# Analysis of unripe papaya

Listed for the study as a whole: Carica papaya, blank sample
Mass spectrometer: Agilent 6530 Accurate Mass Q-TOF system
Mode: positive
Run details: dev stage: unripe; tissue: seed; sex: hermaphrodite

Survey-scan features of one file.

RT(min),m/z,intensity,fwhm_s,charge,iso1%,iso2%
39.88,510.409,1.4e3,11,-,-,-
39.90,172.093,2.2e3,2,-,-,-
39.91,369.424,3.4e3,127,-,-,-
39.92,685.198,1.6e3,90,-,-,-
39.93,433.326,1.2e3,3,-,-,-
39.93,832.233,1.9e3,33,-,-,-
39.95,684.549,2.5e3,23,-,-,-
39.95,663.460,1.2e3,8,-,-,-
39.98,452.320,1.4e3,6,-,-,-
39.98,428.379,1.7e3,3,-,-,-
39.99,550.622,1.5e3,19,1,50,-
39.99,59.059,1.6e3,6,-,-,-
39.99,447.345,1.2e3,13,-,-,-
40.00,304.297,1.2e3,4,-,-,-
40.00,696.641,1.6e3,13,1,46,-
40.00,396.332,1.3e3,2,-,-,-
40.00,193.142,1.2e3,10,-,-,-
40.02,452.334,1.3e3,2,-,-,-
40.02,600.449,1.8e3,13,-,-,-
40.03,393.286,1.7e3,7,-,-,-
40.04,369.334,1.3e3,1,-,-,-
40.05,171.147,3.1e3,110,-,-,-
40.08,388.341,1.7e3,5,-,-,-
40.10,452.323,1.4e3,1,-,-,-
40.10,369.339,1.3e3,4,-,-,-
40.14,226.178,1.2e3,12,-,-,-
40.14,449.332,2.9e3,5,-,-,-
40.14,740.633,1.7e3,10,-,-,-
40.16,423.328,1.4e3,5,-,-,-
40.16,663.459,1.4e3,13,1,58,-
40.17,261.147,2.7e3,2,1,22,-
40.19,312.353,1.5e3,4,-,-,-
40.19,121.030,1.4e3,8,-,-,-
40.19,396.330,1.3e3,7,-,-,-
40.19,449.335,3.6e3,9,-,-,-
40.20,71.085,3.8e3,8,-,-,-
40.20,413.263,2.6e3,8,-,-,-
40.20,57.070,1.4e3,8,-,-,-
40.20,628.376,1.3e3,3,-,-,-
40.21,422.324,3.8e3,11,-,-,-
40.21,684.551,1.6e3,10,-,-,-
40.22,312.358,1.4e3,24,-,-,-
40.24,436.344,1.4e3,5,-,-,-
40.25,547.396,1.3e3,10,-,-,-
40.27,450.347,1.5e3,12,-,-,-
40.28,452.325,1.3e3,9,-,-,-
40.29,449.346,3.8e3,16,-,-,-
40.32,450.356,1.5e3,3,-,-,-
40.34,532.410,2.2e3,14,-,-,-
40.34,228.193,2.1e3,5,-,-,-
40.35,459.419,2.4e3,12,-,-,-
40.35,422.324,1.6e3,8,-,-,-
40.35,139.111,1.4e3,13,-,-,-
40.36,465.331,3.0e3,11,-,-,-
40.36,315.249,2.6e3,9,1,24,-
40.36,486.430,2.6e3,12,1,29,-
40.36,446.407,2.3e3,13,-,-,-
40.36,447.349,1.4e3,4,-,-,-
40.37,172.094,1.4e3,4,-,-,-
40.39,547.395,1.5e3,9,-,-,-
40.39,472.427,1.3e3,12,-,-,-
40.41,139.109,1.9e3,3,-,-,-
40.41,315.252,1.9e3,5,-,-,-
40.42,684.557,1.5e3,6,-,-,-
40.42,172.096,1.6e3,2,-,-,-
40.45,450.356,1.3e3,2,-,-,-
40.45,444.566,1.3e3,3,-,-,-
40.46,666.632,1.5e3,20,-,-,-
40.46,712.601,1.3e3,10,1,55,-
40.47,531.409,1.4e3,5,-,-,-
40.52,516.416,1.3e3,3,-,-,-
40.53,539.157,1.2e3,5,-,-,-
40.54,391.434,2.5e3,7,-,-,-
40.54,832.233,2.4e3,50,-,-,-
40.54,449.339,1.9e3,15,-,-,-
40.55,663.463,1.2e3,6,-,-,-
40.55,226.178,1.7e3,34,-,-,-
40.55,405.297,1.3e3,8,-,-,-
40.56,538.160,2.3e3,12,1,35,22
40.58,452.321,1.4e3,4,-,-,-
40.59,537.161,3.2e3,15,-,-,-
40.59,449.334,1.7e3,6,-,-,-
40.60,130.049,1.6e3,46,-,-,-
40.61,663.454,1.4e3,16,-,-,-
40.61,488.390,3.1e3,36,-,-,-
40.63,704.205,3.3e3,3,-,-,-
40.63,703.208,3.5e3,8,-,-,-
40.63,391.434,1.8e3,4,-,-,-
40.63,193.143,1.2e3,13,-,-,-
40.64,705.206,1.6e3,7,1,54,30
40.64,455.404,1.2e3,15,-,-,-
40.66,704.206,3.1e3,7,-,-,-
40.68,833.233,1.8e3,49,-,-,-
40.68,740.632,1.8e3,48,-,-,-
40.68,113.131,1.7e3,13,-,-,-
40.68,712.600,1.6e3,10,-,-,-
40.68,684.566,1.3e3,17,-,-,-
40.68,834.232,1.9e3,42,-,-,-
40.68,686.195,1.4e3,34,-,-,-
40.71,489.393,1.4e3,27,-,-,-
40.71,792.658,1.3e3,12,1,48,-
40.72,712.601,1.4e3,8,-,-,-
40.73,670.556,1.4e3,16,-,-,-
40.74,391.434,1.7e3,7,-,-,-
40.76,581.379,2.0e3,8,-,-,-
40.76,244.188,1.4e3,11,-,-,-
40.76,155.150,1.4e3,13,-,-,-
40.78,172.095,2.2e3,41,-,-,-
40.80,393.288,1.7e3,4,-,-,-
40.82,452.325,1.2e3,1,-,-,-
40.84,449.335,1.4e3,13,-,-,-
40.85,1000.279,1.2e3,12,-,-,-
40.85,672.508,1.7e3,10,-,-,-
40.86,279.157,2.9e3,26,-,-,-
40.86,449.340,1.4e3,4,-,-,-
40.90,228.194,2.6e3,74,-,-,-
40.94,405.297,1.5e3,20,-,-,-
40.94,484.383,1.2e3,6,-,-,-
40.96,569.455,3.4e3,24,-,-,-
40.96,629.374,1.6e3,10,-,-,-
40.97,613.174,1.4e3,6,-,-,-
40.97,670.558,1.2e3,4,-,-,-
41.00,369.427,1.2e3,2,-,-,-
41.02,155.152,1.3e3,1,-,-,-
41.05,537.352,1.3e3,19,-,-,-
41.05,405.296,1.3e3,3,-,-,-
41.08,155.150,1.5e3,3,-,-,-
41.08,530.438,3.1e3,20,-,-,-
41.08,449.333,1.9e3,9,-,-,-
41.09,130.157,1.9e3,41,-,-,-
41.10,355.282,1.6e3,9,-,-,-
41.10,369.425,1.7e3,4,-,-,-
41.11,448.345,1.4e3,8,-,-,-
41.11,557.445,1.3e3,7,1,47,-
41.12,531.435,1.4e3,12,-,-,-
41.13,112.086,2.1e3,91,-,-,-
41.16,684.194,1.7e3,26,-,-,-
41.17,230.245,1.4e3,7,-,-,-
41.17,449.336,1.8e3,16,-,-,-
41.18,448.349,1.2e3,4,-,-,-
41.20,428.377,1.3e3,5,-,-,-
41.20,447.343,4.0e3,17,1,35,-
41.20,629.381,1.4e3,2,-,-,-
41.22,124.086,1.4e3,25,-,-,-
41.22,279.156,1.7e3,8,-,-,-
41.23,340.389,1.3e3,5,-,-,-
41.23,59.060,2.5e3,27,-,-,-
41.23,450.348,1.2e3,5,-,-,-
41.24,613.177,2.3e3,24,1,51,-
41.24,369.425,1.5e3,13,-,-,-
41.24,684.199,1.4e3,4,-,-,-
41.26,230.245,1.7e3,12,-,-,-
41.29,172.096,2.0e3,17,-,-,-
41.29,122.095,2.1e3,23,-,-,-
41.30,458.416,1.4e3,8,-,-,-
41.31,428.378,1.2e3,12,-,-,-
41.33,628.370,3.7e3,44,1,51,-
41.34,175.106,1.3e3,9,-,-,-
41.35,615.451,1.3e3,14,-,-,-
41.37,339.344,1.5e3,1,-,-,-
41.38,420.314,1.9e3,19,-,-,-
41.39,193.141,1.3e3,34,-,-,-
41.40,485.428,1.2e3,2,-,-,-
41.41,158.081,1.2e3,16,-,-,-
41.44,279.157,1.7e3,16,-,-,-
41.44,629.375,1.6e3,7,-,-,-
41.45,458.415,1.8e3,18,1,32,-
41.45,130.049,1.6e3,26,-,-,-
41.46,422.322,1.6e3,15,-,-,-
41.48,417.362,1.3e3,12,1,42,-
41.49,422.328,1.4e3,2,-,-,-
41.50,130.159,1.3e3,2,-,-,-
41.51,427.374,2.0e3,6,-,-,-
41.53,450.352,1.5e3,21,-,-,-
41.54,114.090,1.6e3,24,-,-,-
41.54,422.323,1.4e3,10,-,-,-
41.57,270.168,1.3e3,5,-,-,-
41.58,449.336,1.2e3,13,-,-,-
41.59,172.095,2.3e3,21,-,-,-
41.61,427.373,1.6e3,10,-,-,-
41.76,118.085,3.1e3,34,-,-,-
41.80,239.127,3.6e3,67,-,-,-
41.81,59.059,1.6e3,22,-,-,-
41.81,228.195,1.5e3,8,-,-,-
41.83,155.144,1.2e3,4,-,-,-
41.85,270.166,1.2e3,10,-,-,-
41.86,155.137,1.3e3,2,-,-,-
41.93,228.192,1.7e3,14,-,-,-
41.93,141.112,2.8e3,12,-,-,-
41.95,238.178,2.4e3,12,-,-,-
41.96,476.351,1.2e3,12,-,-,-
41.98,270.166,1.3e3,10,-,-,-
41.99,157.083,1.3e3,11,-,-,-
42.02,172.096,1.6e3,13,-,-,-
42.03,475.349,3.1e3,30,-,-,-
42.08,157.080,1.5e3,3,-,-,-
42.09,228.193,1.5e3,20,-,-,-
42.15,270.168,1.4e3,13,-,-,-
42.17,157.082,1.3e3,7,-,-,-
42.22,118.085,2.4e3,13,-,-,-
42.22,112.086,1.2e3,11,-,-,-
42.23,238.177,1.2e3,2,-,-,-
42.28,228.194,1.3e3,5,-,-,-
42.28,172.095,2.0e3,4,-,-,-
42.29,182.961,1.3e3,8,-,-,-
42.32,419.309,1.9e3,1,-,-,-
42.34,114.091,1.5e3,12,-,-,-
42.35,419.314,1.9e3,2,-,-,-
42.36,261.109,2.9e3,5,-,-,-
42.36,182.963,1.3e3,2,-,-,-
42.38,419.318,1.8e3,3,-,-,-
42.39,172.097,1.8e3,13,-,-,-
42.42,130.050,1.7e3,23,-,-,-
42.43,419.312,1.8e3,15,-,-,-
42.43,141.112,1.2e3,14,-,-,-
42.46,261.106,2.0e3,4,-,-,-
42.46,228.192,1.2e3,7,-,-,-
42.49,261.108,1.9e3,6,-,-,-
42.50,171.147,1.8e3,19,-,-,-
42.54,114.089,1.2e3,13,-,-,-
42.60,184.962,1.7e3,3,-,-,-
42.62,185.063,1.6e3,3,-,-,-
42.63,282.030,1.5e3,2,-,-,-
42.64,153.032,3.2e3,17,-,-,-
42.64,185.066,1.6e3,1,-,-,-
42.65,241.002,2.6e3,11,-,-,-
42.65,296.940,2.2e3,13,-,-,-
42.66,172.095,1.3e3,17,-,-,-
42.67,242.999,1.3e3,9,-,-,-
42.68,337.966,1.8e3,13,-,-,-
42.69,265.013,4.0e3,15,-,-,-
42.69,242.000,1.4e3,12,-,-,-
42.69,152.036,3.3e3,26,-,-,-
42.69,66.019,2.1e3,18,-,-,-
42.69,268.945,1.4e3,13,-,-,-
42.70,169.050,2.2e3,17,-,-,-
42.70,183.962,2.2e3,16,-,-,-
42.70,266.014,2.0e3,9,-,-,-
42.70,298.939,1.3e3,11,-,-,-
42.71,282.027,1.7e3,10,-,-,-
42.71,185.064,2.2e3,8,-,-,-
42.71,257.938,1.3e3,6,-,-,-
42.72,128.023,3.7e3,17,-,-,-
42.72,267.012,1.7e3,13,-,-,-
42.73,68.982,1.7e3,15,-,-,-
42.73,170.048,1.6e3,11,-,-,-
42.73,184.967,2.2e3,7,-,-,-
42.74,243.000,1.5e3,6,-,-,-
42.76,129.021,2.2e3,23,-,-,-
42.76,239.128,2.5e3,2,-,-,-
42.78,170.048,1.4e3,13,-,-,-
42.78,199.941,1.2e3,6,-,-,-
42.78,257.940,1.6e3,5,-,-,-
42.79,184.973,2.1e3,3,-,-,-
42.80,239.126,2.6e3,5,-,-,-
42.80,163.072,2.1e3,2,-,-,-
42.83,312.917,2.1e3,6,-,-,-
42.83,172.094,1.2e3,2,-,-,-
42.83,163.074,2.4e3,42,-,-,-
42.85,922.010,4.0e3,2,1,15,-
42.85,121.051,2.0e3,2,-,-,-
42.85,214.917,1.8e3,2,-,-,-
42.86,144.984,1.5e3,3,-,-,-
42.87,184.980,2.3e3,5,-,-,-
42.87,265.013,2.1e3,7,-,-,-
42.89,257.943,1.7e3,6,-,-,-
42.89,255.941,1.3e3,4,-,-,-
42.90,167.011,1.3e3,21,-,-,-
42.90,143.958,2.5e3,21,-,-,-
42.91,312.918,1.7e3,9,-,-,-
42.91,200.936,1.5e3,7,-,-,-
42.91,224.988,1.7e3,11,-,-,-
42.92,240.998,1.6e3,3,-,-,-
42.93,239.127,2.6e3,32,-,-,-
42.93,256.978,1.8e3,25,-,-,-
42.94,257.940,1.4e3,2,-,-,-
42.95,184.981,2.2e3,19,-,-,-
42.95,225.984,1.6e3,6,-,-,-
42.95,128.022,2.0e3,16,-,-,-
42.97,328.895,1.3e3,15,-,-,-
42.97,257.936,1.3e3,1,-,-,-
42.97,199.941,1.2e3,13,-,-,-
42.98,99.969,2.1e3,30,-,-,-
42.98,225.986,1.5e3,16,-,-,-
43.00,224.986,1.4e3,2,-,-,-
43.02,214.915,3.6e3,20,-,-,-
43.03,261.105,1.2e3,3,-,-,-
43.03,328.899,1.2e3,2,-,-,-
43.03,185.063,1.2e3,3,-,-,-
43.05,169.050,1.3e3,5,-,-,-
43.06,255.939,1.3e3,22,-,-,-
43.07,126.074,1.3e3,7,-,-,-
43.07,261.108,1.3e3,15,-,-,-
43.10,140.960,1.9e3,14,-,-,-
43.10,261.105,1.4e3,3,-,-,-
43.12,256.974,1.2e3,2,-,-,-
43.16,143.958,1.8e3,16,-,-,-
43.22,185.063,1.2e3,2,-,-,-
43.25,140.960,2.0e3,12,-,-,-
43.29,182.963,2.2e3,10,-,-,-
43.32,118.085,1.4e3,22,-,-,-
43.47,140.960,1.4e3,12,-,-,-
43.49,182.967,2.3e3,12,-,-,-
43.50,214.912,1.5e3,1,-,-,-
43.51,198.938,2.5e3,35,-,-,-
43.52,143.957,1.3e3,18,-,-,-
43.52,129.021,1.2e3,8,-,-,-
43.53,153.947,1.2e3,9,-,-,-
43.54,239.126,1.8e3,27,-,-,-
43.55,152.035,1.7e3,38,-,-,-
43.60,261.106,1.2e3,22,-,-,-
43.61,158.969,1.4e3,6,-,-,-
43.63,158.972,1.3e3,3,-,-,-
43.65,239.964,1.9e3,17,-,-,-
43.65,182.967,2.0e3,5,-,-,-
43.67,182.971,1.6e3,3,-,-,-
43.68,255.937,1.8e3,26,-,-,-
43.74,146.979,2.0e3,62,-,-,-
43.74,182.966,1.8e3,2,-,-,-
43.76,153.031,1.3e3,31,-,-,-
43.77,158.967,1.4e3,2,-,-,-
43.78,182.970,2.0e3,6,-,-,-
43.81,214.914,1.6e3,2,-,-,-
43.87,182.974,1.8e3,2,-,-,-
43.88,153.947,1.9e3,50,-,-,-
43.88,105.955,2.7e3,82,-,-,-
43.89,214.912,1.6e3,8,-,-,-
43.93,182.968,2.2e3,4,-,-,-
43.93,140.957,1.4e3,18,-,-,-
43.98,122.963,1.3e3,14,-,-,-
44.02,151.948,2.5e3,73,-,-,-
44.04,158.969,2.1e3,30,-,-,-
44.08,239.966,1.2e3,4,-,-,-
44.10,214.912,1.7e3,12,-,-,-
44.15,182.972,1.9e3,5,-,-,-
44.20,128.023,1.4e3,68,-,-,-
44.20,122.963,1.4e3,12,-,-,-
44.25,239.964,1.3e3,35,-,-,-
44.26,158.969,2.0e3,3,-,-,-
44.28,118.084,1.2e3,2,-,-,-
44.29,214.912,1.9e3,42,-,-,-
44.32,140.955,1.5e3,12,-,-,-
44.34,182.970,2.0e3,9,-,-,-
44.35,153.032,1.4e3,23,-,-,-
44.45,163.130,1.9e3,17,-,-,-
44.46,182.973,2.0e3,2,-,-,-
44.58,129.020,1.2e3,7,-,-,-
44.61,140.954,1.7e3,4,-,-,-
44.65,182.972,2.1e3,6,-,-,-
44.69,140.951,1.6e3,8,-,-,-
44.71,128.023,1.6e3,20,-,-,-
44.71,239.965,1.2e3,1,-,-,-
44.75,198.938,2.0e3,40,-,-,-
44.76,153.949,1.4e3,4,-,-,-
44.76,182.976,1.9e3,3,-,-,-
44.77,239.963,1.2e3,10,-,-,-
44.78,140.955,1.5e3,3,-,-,-
44.81,182.969,1.9e3,2,-,-,-
44.82,158.968,2.5e3,39,-,-,-
44.85,142.959,1.5e3,3,-,-,-
44.87,154.964,1.2e3,5,-,-,-
44.89,105.958,1.7e3,2,-,-,-
44.92,182.975,1.8e3,2,-,-,-
44.93,153.948,1.3e3,8,-,-,-
44.94,198.936,1.5e3,1,-,-,-
44.97,182.971,2.2e3,8,-,-,-
